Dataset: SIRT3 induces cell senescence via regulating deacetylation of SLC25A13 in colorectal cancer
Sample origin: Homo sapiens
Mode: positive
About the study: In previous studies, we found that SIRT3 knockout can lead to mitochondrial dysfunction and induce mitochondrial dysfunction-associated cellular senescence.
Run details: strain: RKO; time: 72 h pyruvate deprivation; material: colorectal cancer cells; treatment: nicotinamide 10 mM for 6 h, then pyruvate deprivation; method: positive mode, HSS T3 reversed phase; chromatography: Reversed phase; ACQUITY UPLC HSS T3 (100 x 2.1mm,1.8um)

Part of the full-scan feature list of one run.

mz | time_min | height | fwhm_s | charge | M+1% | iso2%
315.2026 | 8.17 | 1.3e6 | 4 | 2 | 43 | -
136.1116 | 8.17 | 1.2e6 | 4 | - | - | -
549.6194 | 8.17 | 1.2e6 | 3 | - | - | -
758.9692 | 8.17 | 1.1e6 | 3 | - | - | -
227.1017 | 8.17 | 1.1e6 | 3 | - | - | -
206.1379 | 8.17 | 1.0e6 | 3 | - | - | -
332.1800 | 8.17 | 8.5e5 | 4 | - | - | -
988.3081 | 8.17 | 7.1e5 | 4 | - | - | -
708.3632 | 8.17 | 7.1e5 | 3 | - | - | -
116.0339 | 8.17 | 5.4e5 | 3 | - | - | -
125.0706 | 8.17 | 5.2e5 | 3 | - | - | -
287.7864 | 8.17 | 4.9e5 | 5 | - | - | -
127.0750 | 8.17 | 3.5e5 | 85 | - | - | -
100.0758 | 8.19 | 5.3e6 | 4 | - | - | -
263.0684 | 8.19 | 1.8e6 | 4 | - | - | -
324.1951 | 8.19 | 1.6e6 | 3 | - | - | -
100.1122 | 8.19 | 1.4e6 | 4 | - | - | -
583.3741 | 8.19 | 1.2e6 | 4 | - | - | -
758.7686 | 8.19 | 1.1e6 | 4 | - | - | -
280.1278 | 8.19 | 9.8e5 | 10 | - | - | -
238.1061 | 8.19 | 5.7e5 | 9 | - | - | -
124.0753 | 8.19 | 5.5e5 | 4 | - | - | -
83.0859 | 8.19 | 5.1e5 | 20 | - | - | -
620.3191 | 8.19 | 4.8e5 | 6 | - | - | -
188.0910 | 8.19 | 4.3e5 | 9 | - | - | -
292.4416 | 8.20 | 3.4e6 | 5 | - | - | -
359.1019 | 8.20 | 3.1e6 | 4 | - | - | -
343.1971 | 8.20 | 3.0e6 | 4 | - | - | -
441.7859 | 8.20 | 2.8e6 | 4 | 2 | 41 | -
316.1853 | 8.20 | 6.4e5 | 4 | - | - | -
411.0187 | 8.20 | 4.8e5 | 25 | - | - | -
286.1748 | 8.22 | 5.7e6 | 4 | - | - | -
292.1908 | 8.22 | 5.4e6 | 5 | 2 | 24 | -
402.2104 | 8.22 | 3.9e6 | 4 | 1 | 22 | -
280.1844 | 8.22 | 3.8e6 | 6 | 3 | 49 | -
261.1299 | 8.22 | 3.0e6 | 4 | - | - | -
256.1743 | 8.22 | 2.7e6 | 4 | - | - | -
389.2515 | 8.22 | 2.2e6 | 6 | 3 | 43 | -
254.6407 | 8.22 | 1.9e6 | 4 | - | - | -
454.2640 | 8.22 | 1.6e6 | 4 | - | - | -
158.0806 | 8.22 | 1.3e6 | 11 | - | - | -
176.0733 | 8.22 | 7.7e5 | 5 | - | - | -
419.7727 | 8.22 | 7.6e5 | 4 | - | - | -
262.1174 | 8.22 | 7.2e5 | 3 | - | - | -
231.1693 | 8.23 | 5.3e6 | 8 | 1 | 15 | -
281.1843 | 8.23 | 1.6e6 | 5 | 2 | 18 | -
271.8442 | 8.23 | 1.2e6 | 6 | 3 | 52 | -
124.0866 | 8.23 | 1.2e6 | 4 | - | - | -
222.1115 | 8.23 | 9.4e5 | 4 | - | - | -
365.2107 | 8.23 | 7.3e5 | 5 | - | - | -
338.2016 | 8.23 | 6.7e5 | 4 | - | - | -
126.0910 | 8.23 | 4.3e5 | 6 | - | - | -
128.0420 | 8.23 | 4.0e5 | 36 | - | - | -
202.0161 | 8.23 | 3.7e5 | 4 | - | - | -
124.0583 | 8.23 | 3.7e5 | 68 | - | - | -
328.1983 | 8.25 | 4.9e6 | 4 | 3 | 62 | -
409.1851 | 8.25 | 4.0e6 | 3 | 1 | 23 | -
278.1844 | 8.25 | 3.5e6 | 4 | 2 | 32 | -
170.0594 | 8.25 | 3.2e6 | 4 | - | - | -
262.2001 | 8.25 | 3.1e6 | 4 | - | - | -
160.0751 | 8.25 | 2.9e6 | 4 | - | - | -
130.0646 | 8.25 | 2.6e6 | 4 | - | - | -
599.3873 | 8.25 | 2.6e6 | 5 | - | - | -
206.0938 | 8.25 | 1.8e6 | 4 | - | - | -
117.0570 | 8.25 | 1.7e6 | 4 | - | - | -
143.0723 | 8.25 | 1.6e6 | 4 | - | - | -
115.0539 | 8.25 | 1.3e6 | 3 | - | - | -
337.1377 | 8.25 | 1.1e6 | 4 | - | - | -
170.0805 | 8.25 | 1.1e6 | 5 | - | - | -
491.7940 | 8.25 | 1.1e6 | 4 | 2 | 70 | -
142.0646 | 8.25 | 1.0e6 | 4 | - | - | -
281.4351 | 8.25 | 9.8e5 | 4 | - | - | -
358.1952 | 8.25 | 8.6e5 | 4 | - | - | -
446.2366 | 8.25 | 7.5e5 | 4 | - | - | -
218.1379 | 8.25 | 7.1e5 | 8 | - | - | -
176.0369 | 8.25 | 6.8e5 | 4 | - | - | -
415.2168 | 8.25 | 6.6e5 | 9 | - | - | -
285.0967 | 8.25 | 5.6e5 | 15 | - | - | -
152.0701 | 8.25 | 5.5e5 | 19 | - | - | -
472.2740 | 8.25 | 5.2e5 | 5 | - | - | -
326.2059 | 8.26 | 3.2e6 | 5 | 1 | 21 | -
172.1325 | 8.26 | 1.9e6 | 4 | - | - | -
305.1557 | 8.26 | 1.9e6 | 4 | - | - | -
317.4457 | 8.26 | 1.3e6 | 4 | - | - | -
244.1533 | 8.26 | 9.6e5 | 4 | - | - | -
265.6742 | 8.26 | 9.1e5 | 4 | - | - | -
510.7091 | 8.26 | 7.4e5 | 6 | - | - | -
505.2484 | 8.26 | 6.2e5 | 4 | - | - | -
274.9293 | 8.26 | 5.5e5 | 10 | - | - | -
242.0337 | 8.26 | 5.0e5 | 59 | - | - | -
198.1118 | 8.26 | 3.4e5 | 5 | - | - | -
283.1738 | 8.28 | 3.0e6 | 5 | - | - | -
383.2270 | 8.28 | 1.5e6 | 5 | - | - | -
295.1639 | 8.28 | 1.3e6 | 5 | - | - | -
274.1636 | 8.28 | 1.2e6 | 4 | - | - | -
342.8735 | 8.28 | 1.1e6 | 5 | 3 | 39 | -
180.1012 | 8.28 | 8.1e5 | 4 | - | - | -
99.5312 | 8.28 | 7.6e5 | 95 | - | - | -
328.2215 | 8.28 | 7.6e5 | 8 | - | - | -
360.2112 | 8.28 | 6.4e5 | 5 | - | - | -
